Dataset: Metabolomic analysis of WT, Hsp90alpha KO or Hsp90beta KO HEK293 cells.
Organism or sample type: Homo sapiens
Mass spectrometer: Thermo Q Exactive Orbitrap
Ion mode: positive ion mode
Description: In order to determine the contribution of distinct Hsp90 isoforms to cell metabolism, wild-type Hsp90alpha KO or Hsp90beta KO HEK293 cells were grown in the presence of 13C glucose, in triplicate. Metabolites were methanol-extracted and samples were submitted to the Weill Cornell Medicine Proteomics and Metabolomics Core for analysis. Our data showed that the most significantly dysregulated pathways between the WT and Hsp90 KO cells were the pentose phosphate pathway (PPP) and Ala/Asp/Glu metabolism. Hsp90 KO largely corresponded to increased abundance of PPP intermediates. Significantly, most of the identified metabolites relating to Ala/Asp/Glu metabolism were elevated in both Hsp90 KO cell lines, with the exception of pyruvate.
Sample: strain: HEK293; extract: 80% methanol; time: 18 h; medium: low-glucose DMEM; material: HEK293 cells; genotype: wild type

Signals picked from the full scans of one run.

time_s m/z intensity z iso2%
611 251.036 4.3e6 1 9
611 293.145 1.4e6 1 -
611 522.120 1.2e6 1 15
611 501.066 8.7e5 1 16
611 376.051 6.3e5 - -
611 626.080 5.7e5 - -
611 272.090 3.8e5 - -
612 102.128 8.0e6 - -
612 122.096 6.2e5 - -
612 773.076 4.9e5 - -
612 785.077 4.4e5 - -
612 783.080 4.1e5 - -
612 215.069 3.8e5 - -
613 147.076 5.6e8 1 1
613 130.050 2.6e8 1 1
613 148.079 3.4e7 1 3
613 171.076 1.7e7 1 -
613 360.149 3.0e6 1 -
613 288.138 2.8e6 1 -
613 101.071 2.7e6 1 -
613 131.047 7.9e5 - -
613 167.679 7.8e5 - -
613 115.817 5.9e5 - -
613 787.073 3.9e5 - -
614 380.112 4.9e5 1 -
614 192.934 4.2e5 - -
616 713.066 5.8e6 1 80
616 147.083 3.0e6 - -
616 338.050 1.5e6 - -
616 108.081 1.4e6 1 -
616 147.085 1.3e6 - -
616 282.118 1.1e6 1 -
616 523.047 5.2e5 - -
616 552.059 4.4e5 - -
617 711.069 4.7e6 1 -
617 717.060 2.4e6 1 47
617 709.072 2.4e6 1 -
617 104.070 1.6e6 - -
617 383.122 1.0e6 1 -
617 446.053 6.7e5 - -
617 707.075 5.6e5 - -
617 444.056 5.6e5 - -
617 448.050 4.1e5 - -
618 118.086 2.1e6 - -
618 499.056 3.9e5 - -
619 131.053 7.8e6 - -
619 342.044 4.9e5 - -
619 716.061 4.1e5 - -
620 340.047 1.1e6 - -
620 336.053 6.9e5 - -
620 177.043 6.4e5 - -
620 179.040 6.0e5 - -
620 398.033 3.9e5 - -
621 118.086 2.4e6 - -
623 76.039 3.2e6 - -
623 333.086 3.9e5 1 -
625 130.159 3.7e6 - -
625 365.105 1.5e6 1 -
625 178.071 4.9e5 - -
626 170.058 2.7e7 1 1
626 84.044 2.1e6 - -
626 148.004 1.5e6 - -
626 201.054 1.2e6 - -
626 130.046 4.9e5 - -
627 76.039 3.3e7 - -
627 133.061 1.2e7 1 4
627 169.058 1.3e6 1 8
627 332.561 9.6e5 2 -
627 155.043 8.7e5 - -
627 324.149 5.5e5 - -
630 339.108 4.8e5 - -
630 316.126 4.2e5 1 -
631 76.039 3.4e7 1 4
631 248.035 8.1e5 - -
631 789.130 6.0e5 1 -
632 117.066 3.0e6 1 4
632 227.114 1.4e6 1 -
633 76.039 3.0e7 1 5
633 664.116 1.2e7 1 11
633 130.159 3.7e6 - -
633 669.132 1.7e6 1 -
633 73.789 5.0e5 - -
635 131.053 2.1e6 - -
636 106.050 1.2e7 - -
636 686.098 9.8e5 1 13
636 323.145 7.4e5 - -
637 216.063 1.4e6 1 -
638 163.133 1.9e6 - -
638 123.055 9.3e5 1 -
639 315.149 1.1e7 1 2
639 309.129 5.3e6 1 2
639 212.095 3.0e6 - -
639 314.146 6.3e5 - -
639 258.128 6.0e5 - -
641 102.128 5.7e6 - -
641 337.131 8.1e5 - -
641 231.064 4.5e5 1 -
643 106.050 2.4e7 1 1
643 109.060 2.3e6 - -
643 88.039 7.1e5 1 -
643 289.048 7.0e5 1 -
643 150.014 3.8e5 - -
644 176.103 1.2e7 1 1
644 159.076 3.2e6 1 -
644 331.111 1.1e6 1 -
644 278.100 8.9e5 - -
644 198.085 7.4e5 - -
644 272.079 4.1e5 - -
645 399.144 5.7e5 1 8
647 186.077 1.9e6 - -
647 244.112 1.7e6 - -
647 238.092 7.1e5 - -
647 266.094 5.8e5 - -
647 125.000 4.7e5 - -
648 206.055 3.8e6 1 -
648 262.050 3.3e6 1 -
648 847.182 3.9e5 1 -
649 389.121 2.1e6 1 -
649 353.123 1.3e6 1 -
649 184.089 6.4e5 - -
649 297.588 5.0e5 - -
650 81.045 1.0e6 - -
650 427.106 8.3e5 - -
650 395.161 6.5e5 - -
651 531.136 3.8e6 1 9
651 536.152 9.1e5 1 -
651 572.187 4.4e5 - -
652 348.070 3.7e6 1 9
654 367.139 2.1e8 1 2
654 186.077 5.1e6 - -
654 184.091 6.3e5 - -
654 110.285 3.9e5 - -
655 550.205 7.7e6 1 4
655 83.060 2.9e6 - -
655 184.062 1.7e6 - -
655 733.271 8.6e5 1 -
655 353.087 8.2e5 - -
655 184.093 5.2e5 - -
655 641.737 4.3e5 2 -
655 184.050 3.9e5 - -
656 185.071 2.4e6 1 16
656 367.120 1.0e6 - -
656 367.108 5.0e5 - -
656 86.096 4.5e5 - -
657 184.073 6.7e8 1 -
657 125.000 1.5e6 - -
657 98.984 6.0e5 - -
658 370.147 4.7e5 - -
659 184.082 4.5e6 - -
659 857.287 4.3e5 - -
661 166.027 5.2e5 - -
662 130.159 3.8e6 - -
662 428.179 1.2e6 1 -
662 674.222 5.1e5 - -
663 339.108 4.0e6 1 -
663 184.065 3.2e6 - -
664 156.042 2.9e6 - -
664 114.091 1.1e6 - -
664 308.076 5.4e5 - -
665 150.067 1.1e6 - -
667 308.091 1.0e8 1 4
667 491.157 8.7e6 1 3
667 245.113 6.9e5 - -
667 233.059 3.7e5 - -
668 798.239 7.0e5 1 -
668 132.056 3.8e5 - -
669 615.174 3.1e6 1 12
669 151.070 9.1e5 - -
670 163.133 1.9e6 - -
670 179.048 7.4e5 - -
671 80.049 7.5e5 - -
672 83.060 2.8e6 - -
672 184.066 1.9e6 - -
675 102.128 6.8e6 - -
675 513.139 1.3e6 1 -
675 637.156 4.1e5 1 -
676 148.060 3.0e8 1 13
676 149.058 1.4e6 1 14
676 74.096 8.9e5 - -
677 130.050 4.9e7 1 9
677 102.055 4.3e6 1 7
677 171.076 4.0e6 1 10
677 84.044 3.7e6 1 9
677 152.074 2.0e6 - -
677 131.034 5.9e5 - -
679 294.094 2.8e6 1 4
679 288.074 1.2e6 1 -
679 231.097 7.0e5 - -
679 295.113 5.8e5 1 23
679 435.127 4.5e5 1 -
681 262.050 2.1e6 - -
681 441.148 1.2e6 1 15
681 477.161 7.0e5 1 -
682 102.128 6.2e6 - -
682 601.178 6.7e5 - -
682 499.142 4.2e5 - -
685 162.076 3.5e6 1 -
685 144.065 3.7e5 1 -
686 74.096 8.5e5 - -
691 285.119 9.4e5 1 6
692 330.073 3.4e6 1 5
695 134.045 7.3e6 1 6
695 84.044 1.2e6 - -
695 104.071 5.6e5 - -
695 184.066 5.1e5 - -
696 130.159 4.2e6 - -
696 219.097 6.1e5 1 -
697 249.108 8.1e5 1 8
697 233.077 5.6e5 - -
697 148.056 4.2e5 - -
698 156.077 3.2e6 1 2
698 147.076 2.4e6 1 -
698 255.058 8.5e5 1 3
700 212.053 2.9e6 1 5
701 476.164 1.7e6 - -
701 271.103 8.7e5 1 -
701 470.144 7.9e5 - -
701 285.069 5.8e5 1 14
701 190.071 4.6e5 - -
701 164.055 4.0e5 - -
703 130.159 4.1e6 - -
703 298.123 4.7e5 - -
703 290.146 3.7e5 1 -
704 316.133 2.6e6 1 12
704 310.113 1.2e6 1 11
704 125.071 5.8e5 - -
706 239.069 1.6e6 1 5
706 277.139 4.5e5 1 -
707 304.161 4.5e5 1 -
708 245.056 3.3e6 1 3
708 276.119 1.1e6 1 7
708 209.059 7.3e5 1 4
709 223.075 4.2e7 1 5
709 134.027 1.2e6 1 -
709 226.084 7.8e5 1 6
709 445.142 6.6e5 1 6
712 102.128 6.1e6 - -
712 176.031 5.7e5 - -
713 434.110 3.2e6 1 5
713 147.076 1.4e6 - -
713 645.146 9.8e5 1 6
713 343.191 7.0e5 1 -
713 118.086 6.3e5 1 -
713 519.127 4.2e5 1 -
713 445.060 4.0e5 - -
715 264.039 7.8e5 1 -
716 395.109 8.6e5 - -
718 234.025 6.8e5 - -
719 212.043 1.5e8 1 1
719 634.114 4.5e6 1 4
719 845.149 1.8e6 1 6
719 213.040 1.6e6 - -
719 195.016 7.3e5 - -
719 194.032 4.2e5 - -
720 423.078 1.6e7 1 2
720 132.077 6.7e6 1 -
720 74.096 9.0e5 - -
720 114.066 7.3e5 - -
720 125.071 5.8e5 1 -
720 343.112 5.3e5 1 -
720 325.043 4.5e5 1 24
721 212.034 9.1e5 - -
722 130.050 1.2e6 - -
722 639.072 8.4e5 1 14
722 205.082 6.2e5 1 -
722 263.123 4.1e5 1 -
722 262.103 4.0e5 - -
726 132.102 7.5e5 - -
727 819.123 5.1e5 1 14
728 625.115 9.5e5 1 13
728 613.105 7.8e5 - -
729 428.036 7.1e6 1 8
729 608.088 2.9e6 1 12
729 433.053 1.6e6 1 -
729 614.108 5.6e5 1 -
729 431.046 4.9e5 - -
729 391.147 4.1e5 1 -
731 242.642 5.5e5 2 -
732 204.087 1.5e7 1 1
732 186.076 4.3e6 1 2
732 210.107 3.1e6 1 12
732 138.055 2.3e6 1 3
732 192.096 8.6e5 - -
732 144.065 8.2e5 1 -
732 168.065 6.9e5 1 -
732 126.055 5.1e5 - -
732 706.065 4.8e5 1 14
732 335.073 4.1e5 1 -
735 81.045 7.2e5 - -
737 191.066 1.3e6 1 3
737 248.087 4.6e5 1 -
738 102.128 6.4e6 - -
739 196.961 4.8e5 - -
739 140.011 4.0e5 - -
743 102.128 6.2e6 - -
743 192.032 3.3e6 1 5
743 195.043 1.4e6 1 5
743 80.049 7.0e5 - -
744 416.860 1.2e6 - -
744 324.059 6.4e5 1 11
744 146.027 4.3e5 1 5
744 336.894 3.9e5 - -
745 433.887 5.8e5 1 -
751 102.128 6.2e6 - -
754 291.130 5.5e5 1 8
755 438.842 5.8e5 - -
755 410.122 4.8e5 1 -
760 132.102 7.0e5 - -
761 83.060 1.3e6 - -
763 243.074 1.0e6 1 -
763 81.045 6.7e5 - -
764 130.050 7.8e5 - -
775 316.133 2.4e6 1 11
775 310.113 9.2e5 1 12
778 186.016 1.4e6 1 1
780 102.128 6.2e6 - -
783 102.128 6.4e6 - -
786 529.986 4.8e5 1 11
791 83.060 1.7e6 - -
793 508.003 1.3e7 1 10
793 513.019 3.0e6 1 6
793 511.013 9.4e5 1 -
793 525.029 7.7e5 - -
793 590.108 6.2e5 1 -
793 570.999 6.0e5 1 16
793 595.125 4.6e5 1 9
794 181.028 1.2e6 1 -
794 222.055 7.6e5 1 -
796 136.062 1.4e6 1 -
804 102.128 6.4e6 - -
804 405.009 8.5e5 1 28
805 410.026 6.9e5 1 7
805 277.103 4.1e5 1 -
806 422.036 1.6e6 1 28
806 427.052 1.5e6 1 6
806 425.046 4.4e5 1 -
809 340.081 8.9e5 1 4
811 102.128 6.7e6 - -
820 404.025 1.5e6 1 12
820 409.042 4.5e5 1 6
821 613.159 9.9e6 1 10
822 74.096 9.4e5 - -
826 635.141 8.1e5 1 9
831 248.076 1.1e6 - -
836 102.128 7.1e6 - -
840 305.098 5.1e6 1 2
840 327.079 2.0e6 1 3
840 277.103 7.5e5 1 10
840 631.170 5.9e5 1 10
848 133.097 1.6e6 1 -
849 263.087 2.6e6 1 4
850 285.069 6.4e5 1 4
850 245.077 5.9e5 1 4
855 271.053 4.5e5 1 -
858 249.072 1.9e6 1 2
862 444.031 5.4e5 - -
868 502.002 1.9e6 1 -
868 507.019 1.7e6 1 8
868 489.992 7.7e5 1 6
868 504.009 5.8e5 - -
868 505.012 4.9e5 1 -
869 484.975 9.1e5 1 29
877 102.128 6.9e6 - -
878 74.096 9.0e5 - -
883 483.991 1.3e6 1 12
883 489.008 3.9e5 1 6
913 147.113 2.8e7 1 1
913 84.081 4.1e5 - -
914 130.086 9.8e6 1 -
914 148.116 2.0e6 1 -
914 169.095 8.8e5 - -
914 424.101 7.6e5 1 9
914 129.102 7.1e5 1 -
916 102.128 8.0e6 - -
916 306.093 3.7e5 1 -
918 74.096 1.0e6 - -
926 523.998 7.1e5 - -
929 529.014 4.3e5 1 7
937 175.119 3.6e7 1 -
937 83.060 1.1e6 - -
937 176.116 5.0e5 1 -
938 102.128 8.3e6 1 -
938 74.096 1.1e6 - -
938 197.101 9.3e5 - -
938 295.077 4.0e5 1 -
949 102.128 8.6e6 - -
951 80.049 9.8e5 - -
960 250.038 8.9e5 1 10
961 102.128 8.2e6 - -
961 74.096 9.9e5 - -
967 80.049 9.4e5 - -
974 74.096 9.6e5 - -
1000 102.128 8.4e6 - -
1000 74.096 9.7e5 - -
1001 80.049 9.4e5 - -
1001 142.948 8.3e5 - -
1005 164.930 4.2e5 - -
1009 74.096 1.0e6 - -
1017 102.128 8.3e6 - -
1023 304.066 6.4e5 1 5
